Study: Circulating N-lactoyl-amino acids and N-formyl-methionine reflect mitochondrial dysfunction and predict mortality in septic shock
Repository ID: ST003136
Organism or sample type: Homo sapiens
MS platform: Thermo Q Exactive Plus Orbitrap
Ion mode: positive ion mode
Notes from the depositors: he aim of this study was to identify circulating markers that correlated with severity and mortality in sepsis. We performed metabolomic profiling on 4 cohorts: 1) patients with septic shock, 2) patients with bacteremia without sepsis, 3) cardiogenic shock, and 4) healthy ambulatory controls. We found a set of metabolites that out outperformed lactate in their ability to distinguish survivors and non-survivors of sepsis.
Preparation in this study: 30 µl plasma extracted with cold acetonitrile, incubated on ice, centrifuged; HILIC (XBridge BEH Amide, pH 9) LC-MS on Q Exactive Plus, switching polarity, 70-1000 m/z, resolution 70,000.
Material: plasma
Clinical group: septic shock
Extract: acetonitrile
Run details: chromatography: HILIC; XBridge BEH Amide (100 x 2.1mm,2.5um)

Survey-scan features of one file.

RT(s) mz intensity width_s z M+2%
302 455.121 1.0e6 5 1 27
302 319.150 9.9e5 5 - -
302 473.177 6.3e5 9 - -
302 433.237 5.9e5 6 - -
302 892.925 5.7e5 5 - -
302 116.755 4.3e5 8 - -
302 278.106 4.1e5 5 - -
302 459.161 2.4e5 6 - -
302 142.123 2.2e5 14 - -
302 169.986 1.3e5 8 - -
303 328.094 2.1e6 6 1 -
303 282.131 1.8e6 3 - -
303 158.092 1.8e6 6 - -
303 292.150 1.7e6 5 - -
303 388.099 1.7e6 8 1 -
303 185.092 1.6e6 6 - -
303 300.088 1.5e6 5 - -
303 231.134 1.3e6 5 - -
303 304.150 1.2e6 5 - -
303 265.105 1.1e6 3 - -
303 227.064 1.1e6 3 - -
303 189.087 1.1e6 6 - -
303 245.150 9.5e5 10 - -
303 546.105 7.4e5 6 - -
303 325.053 7.3e5 6 - -
303 148.004 6.9e5 14 - -
303 157.097 6.7e5 9 - -
303 230.133 6.0e5 10 - -
303 308.074 4.7e5 8 - -
303 115.392 4.3e5 6 - -
303 323.127 2.0e5 6 - -
303 175.116 1.6e5 10 - -
304 178.053 2.0e6 6 - -
304 510.197 1.3e6 5 1 -
304 370.222 9.5e5 7 - -
304 188.128 8.8e5 8 - -
304 380.095 8.7e5 9 - -
304 186.112 8.3e5 8 - -
304 242.113 8.0e5 5 - -
304 403.158 7.0e5 6 - -
304 189.051 6.3e5 6 - -
304 311.147 6.2e5 5 - -
304 304.082 5.7e5 12 - -
304 124.043 4.9e5 7 - -
304 418.132 4.0e5 8 - -
304 98.060 3.5e5 12 - -
304 287.096 3.2e5 8 - -
304 258.047 2.9e5 9 - -
304 393.117 2.9e5 5 - -
304 131.082 2.8e5 7 - -
304 208.064 2.0e5 7 - -
304 71.073 2.0e5 6 - -
306 177.087 2.0e6 7 - -
306 435.143 2.0e6 6 1 -
306 332.149 1.9e6 7 1 -
306 283.140 1.4e6 7 - -
306 182.048 1.3e6 6 - -
306 116.028 1.1e6 7 - -
306 129.055 1.1e6 9 - -
306 139.050 1.0e6 5 - -
306 116.112 9.9e5 5 - -
306 147.065 9.0e5 9 - -
306 338.087 7.8e5 6 - -
306 111.044 5.7e5 8 - -
306 200.113 5.3e5 7 - -
306 165.055 5.2e5 13 - -
306 516.072 4.9e5 5 - -
306 567.277 4.3e5 8 - -
306 116.079 4.2e5 12 - -
306 364.129 4.2e5 5 - -
306 425.142 3.4e5 6 - -
306 83.049 3.2e5 10 - -
306 474.181 3.2e5 7 - -
306 116.061 3.0e5 9 - -
306 294.132 2.8e5 6 - -
306 455.188 2.8e5 9 - -
306 277.118 2.6e5 5 - -
306 329.157 2.4e5 12 - -
306 206.102 2.2e5 5 - -
306 478.089 2.2e5 5 - -
306 307.096 2.1e5 7 - -
306 407.152 2.1e5 6 - -
306 394.171 2.0e5 22 - -
306 172.133 1.8e5 20 - -
306 388.081 1.8e5 6 - -
307 175.071 1.6e6 8 - -
307 126.066 1.5e6 6 - -
307 201.098 1.4e6 6 - -
307 217.093 1.4e6 5 - -
307 111.092 1.1e6 7 - -
307 168.077 9.2e5 7 - -
307 118.123 8.8e5 9 - -
307 272.149 7.9e5 5 - -
307 86.060 7.5e5 6 - -
307 232.052 7.4e5 7 - -
307 519.105 7.1e5 5 - -
307 99.044 7.0e5 8 - -
307 475.138 6.9e5 5 - -
307 187.071 6.5e5 10 - -
307 287.021 6.4e5 5 - -
307 203.139 6.4e5 6 - -
307 84.044 6.2e5 9 - -
307 109.076 5.0e5 6 - -
307 169.061 4.6e5 23 - -
307 203.103 3.9e5 14 - -
307 161.129 3.6e5 18 - -
307 158.038 3.5e5 5 - -
307 313.085 3.3e5 7 - -
307 502.111 3.1e5 7 - -
307 129.066 2.9e5 32 - -
307 124.039 2.2e5 9 - -
307 189.095 1.8e5 8 - -
308 201.087 2.1e6 5 - -
308 142.063 1.6e6 5 - -
308 273.058 1.5e6 6 - -
308 317.128 1.3e6 6 - -
308 117.068 1.3e6 6 - -
308 271.075 1.2e6 13 - -
308 542.190 1.1e6 6 1 -
308 333.177 1.0e6 5 - -
308 220.118 9.7e5 6 - -
308 110.071 9.6e5 6 - -
308 159.077 8.6e5 5 - -
308 326.109 8.5e5 5 - -
308 156.077 7.8e5 6 - -
308 494.166 7.1e5 6 - -
308 110.084 6.7e5 7 - -
308 186.076 6.6e5 6 - -
308 221.113 6.0e5 7 - -
308 96.068 5.7e5 6 - -
308 386.084 4.2e5 5 - -
308 219.097 4.0e5 7 - -
308 145.108 4.0e5 10 - -
308 268.103 3.5e5 6 - -
308 158.058 3.1e5 6 - -
308 241.130 2.8e5 6 - -
308 83.060 2.7e5 22 - -
308 360.238 2.6e5 5 - -
308 330.082 2.3e5 7 - -
308 416.264 2.2e5 7 - -
308 283.116 2.1e5 7 - -
309 87.044 1.5e6 6 - -
309 554.143 1.5e6 5 - -
309 114.055 9.5e5 10 - -
309 150.077 9.0e5 6 - -
309 205.132 8.2e5 6 - -
309 330.092 8.1e5 6 - -
309 158.129 8.0e5 5 - -
309 136.076 7.9e5 12 - -
309 177.033 6.7e5 5 - -
309 148.047 6.2e5 6 - -
309 133.061 6.1e5 5 - -
309 115.050 6.0e5 7 - -
309 101.006 5.7e5 5 - -
309 330.118 5.0e5 8 - -
309 368.137 4.8e5 8 - -
309 207.098 4.6e5 7 - -
309 158.045 4.5e5 6 - -
309 396.149 4.0e5 9 - -
309 126.055 3.7e5 8 - -
309 366.079 3.6e5 10 - -
309 150.058 3.6e5 10 - -
309 386.144 3.5e5 5 - -
309 160.043 2.5e5 9 - -
309 397.122 2.4e5 8 - -
309 169.080 2.2e5 6 - -
309 395.156 2.0e5 9 - -
310 186.107 1.6e6 7 - -
310 208.069 1.6e6 9 - -
310 328.139 1.6e6 6 - -
310 250.099 1.3e6 10 - -
310 365.105 1.1e6 8 - -
310 505.148 1.1e6 5 - -
310 181.086 8.6e5 5 - -
310 161.092 8.3e5 6 - -
310 219.026 8.2e5 13 - -
310 389.136 6.7e5 9 1 -
310 97.028 6.7e5 7 - -
310 428.041 6.5e5 7 - -
310 451.103 6.4e5 8 - -
310 89.042 5.8e5 7 - -
310 168.066 5.7e5 7 - -
310 318.131 5.2e5 6 - -
310 273.072 5.1e5 5 - -
310 163.060 4.9e5 8 - -
310 227.103 4.6e5 15 - -
310 317.098 4.3e5 7 - -
310 151.070 3.8e5 8 - -
310 226.080 3.8e5 5 - -
310 88.039 3.7e5 12 - -
310 225.047 3.7e5 13 - -
310 238.074 3.6e5 10 - -
310 135.081 3.4e5 6 - -
310 168.096 3.2e5 13 - -
310 418.157 2.9e5 15 - -
310 146.118 2.7e5 6 - -
310 160.061 1.9e5 7 - -
311 145.050 8.6e5 12 - -
311 383.116 5.5e5 12 - -
311 127.039 5.0e5 9 - -
311 429.174 4.0e5 5 - -
311 211.077 3.7e5 12 - -
311 471.117 2.6e5 8 - -
311 483.147 2.2e5 5 - -
313 141.000 1.7e6 5 - -
313 95.049 1.7e6 6 - -
313 141.037 1.6e6 6 - -
313 315.082 1.6e6 7 1 -
313 281.113 1.5e6 6 - -
313 201.022 1.4e6 6 - -
313 254.088 1.2e6 6 - -
313 347.095 1.1e6 7 - -
313 451.157 1.0e6 3 - -
313 218.139 1.0e6 6 - -
313 308.153 8.3e5 6 - -
313 446.202 8.1e5 5 - -
313 195.038 7.8e5 6 - -
313 96.057 7.4e5 5 - -
313 162.076 6.6e5 18 - -
313 259.093 6.4e5 6 - -
313 286.074 6.3e5 5 - -
313 82.065 5.9e5 6 - -
313 272.134 5.4e5 5 - -
313 157.032 5.4e5 5 - -
313 342.139 5.1e5 5 - -
313 348.069 5.1e5 7 - -
313 257.075 5.0e5 5 - -
313 479.131 4.9e5 5 - -
313 258.134 4.2e5 6 - -
313 280.116 4.2e5 5 - -
313 477.173 2.8e5 5 - -
313 178.071 2.5e5 5 - -
313 403.065 2.4e5 7 - -
313 120.081 2.3e5 12 - -
313 81.033 2.2e5 7 - -
313 99.055 1.4e5 17 - -
314 268.062 1.9e6 5 - -
314 397.111 1.9e6 6 1 -
314 190.094 1.2e6 6 - -
314 519.220 1.1e6 5 - -
314 289.176 1.0e6 5 - -
314 286.120 9.7e5 6 - -
314 392.155 9.3e5 5 - -
314 431.166 9.2e5 5 - -
314 132.066 7.5e5 6 - -
314 514.264 7.2e5 5 - -
314 188.092 4.6e5 15 - -
314 291.119 4.3e5 8 - -
314 145.097 4.2e5 6 - -
314 303.196 4.0e5 5 - -
314 202.090 4.0e5 7 - -
314 232.118 4.0e5 5 - -
314 95.073 3.8e5 5 - -
314 386.192 3.4e5 5 - -
314 363.158 2.8e5 5 - -
314 118.065 2.1e5 8 - -
314 209.117 2.0e5 9 - -
314 149.024 1.8e5 28 - -
315 162.113 1.8e6 6 - -
315 311.085 1.5e6 5 1 -
315 132.102 1.5e6 8 - -
315 289.089 1.4e6 5 - -
315 271.093 1.4e6 6 - -
315 321.082 1.4e6 6 - -
315 269.074 1.0e6 5 - -
315 758.195 8.9e5 6 1 -
315 230.096 8.5e5 5 - -
315 254.100 7.6e5 5 - -
315 348.144 6.0e5 6 - -
315 399.126 5.5e5 6 - -
315 316.103 5.0e5 5 - -
315 191.103 4.7e5 7 - -
315 299.135 3.9e5 5 - -
315 306.137 3.5e5 5 - -
315 391.102 2.9e5 10 - -
315 242.114 2.8e5 5 - -
315 208.118 2.8e5 6 - -
315 374.145 2.1e5 5 - -
315 221.063 1.9e5 10 - -
315 799.843 1.7e5 5 - -
315 136.022 1.6e5 34 - -
315 244.093 1.5e5 8 - -
316 267.120 1.1e6 8 - -
316 112.051 9.2e5 5 - -
316 281.100 7.2e5 5 - -
316 263.089 6.9e5 5 - -
316 81.045 6.8e5 6 - -
316 190.107 6.1e5 7 - -
316 189.123 4.8e5 5 - -
316 416.142 4.5e5 7 - -
316 374.108 4.3e5 6 - -
316 176.092 3.4e5 6 - -
316 287.069 3.1e5 6 - -
316 291.107 3.0e5 3 - -
316 490.203 2.9e5 5 - -
316 136.037 1.9e5 5 - -
317 265.105 2.1e6 6 1 -
317 125.023 1.7e6 5 - -
317 280.139 1.5e6 5 - -
317 208.100 1.3e6 5 - -
317 233.063 9.2e5 6 - -
317 156.066 9.2e5 5 - -
317 286.159 8.7e5 5 - -
317 462.154 7.6e5 6 - -
317 225.112 5.4e5 7 - -
317 227.139 5.2e5 8 - -
317 459.155 5.0e5 3 - -
317 358.222 3.4e5 8 - -
317 213.123 3.2e5 5 - -
317 207.102 3.0e5 8 - -
317 72.044 1.3e5 6 - -
318 228.098 8.6e5 3 - -
318 304.158 8.1e5 9 - -
318 252.143 4.0e5 6 2 -
318 243.123 3.9e5 5 - -
318 503.278 3.1e5 7 - -
318 74.060 2.1e5 7 - -
318 100.112 1.7e5 8 - -
318 336.184 1.4e5 7 - -
318 349.108 1.3e5 6 - -
319 257.610 1.6e6 8 2 -
319 295.129 9.4e5 5 - -
319 123.078 8.5e5 6 - -
319 88.076 6.2e5 12 - -
319 88.022 5.4e5 5 - -
319 231.145 5.1e5 6 - -
319 508.138 4.9e5 5 - -
319 216.098 3.9e5 5 - -
319 227.128 3.7e5 12 - -
319 309.102 3.6e5 3 - -
319 226.155 3.5e5 7 - -
319 213.000 2.9e5 5 - -
319 102.055 2.4e5 24 - -
319 391.284 1.3e5 29 - -
321 134.081 2.0e6 8 - -
321 90.055 2.0e6 6 - -
321 277.090 1.8e6 3 - -
321 230.186 1.6e6 7 1 -
321 218.114 1.2e6 6 - -
321 120.066 9.9e5 7 - -
321 218.081 9.3e5 6 - -
321 178.107 9.0e5 6 - -
321 371.064 6.0e5 5 - -
321 548.291 4.9e5 5 - -
321 76.076 4.6e5 9 - -
321 173.056 3.7e5 5 - -
321 239.089 3.2e5 7 - -
321 317.056 2.9e5 15 - -
321 74.096 2.9e5 27 - -
321 301.176 2.3e5 5 - -
321 117.066 2.0e5 6 - -
321 528.211 1.9e5 9 - -
321 348.192 1.8e5 5 - -
321 684.181 1.6e5 6 - -
321 144.066 1.3e5 5 - -
321 350.163 1.3e5 9 - -
322 532.158 1.7e6 4 1 -
322 160.108 1.7e6 5 - -
322 378.139 1.4e6 5 - -
322 160.097 1.4e6 9 - -
322 255.063 1.0e6 4 - -
322 350.181 9.8e5 4 - -
322 148.043 9.7e5 5 - -
322 342.191 9.0e5 6 - -
322 221.042 8.1e5 4 - -
322 399.069 6.9e5 4 - -
322 265.112 6.5e5 15 - -
322 194.118 5.6e5 24 - -
322 569.138 5.6e5 4 - -
322 281.079 5.5e5 4 - -
322 166.086 3.5e5 5 - -
322 199.097 2.5e5 4 - -
322 167.070 2.3e5 6 - -
322 117.102 1.6e5 5 - -
322 259.129 1.4e5 5 - -
322 512.247 1.2e5 6 - -
323 481.131 1.4e6 4 - -
323 86.060 1.2e6 6 - -
323 284.035 9.6e5 4 - -
323 203.139 4.5e5 6 - -
323 146.118 2.5e5 5 - -
323 189.135 2.0e5 5 - -
324 160.901 1.1e6 10 - -
324 242.090 6.2e5 4 - -
324 226.972 5.6e5 7 - -
324 198.053 4.4e5 6 - -
324 321.991 2.4e5 5 - -
324 152.048 1.8e5 5 - -
324 253.095 1.6e5 12 - -
324 162.899 1.5e5 7 - -
325 277.959 1.5e6 3 - -
325 218.993 1.1e6 3 - -
325 375.936 9.3e5 5 - -
325 279.111 6.6e5 15 - -
325 419.968 4.2e5 5 - -
325 244.948 3.6e5 8 - -
325 279.957 3.2e5 3 - -
325 268.142 2.9e5 7 - -
325 269.109 1.7e5 13 - -
325 232.074 1.5e5 12 - -
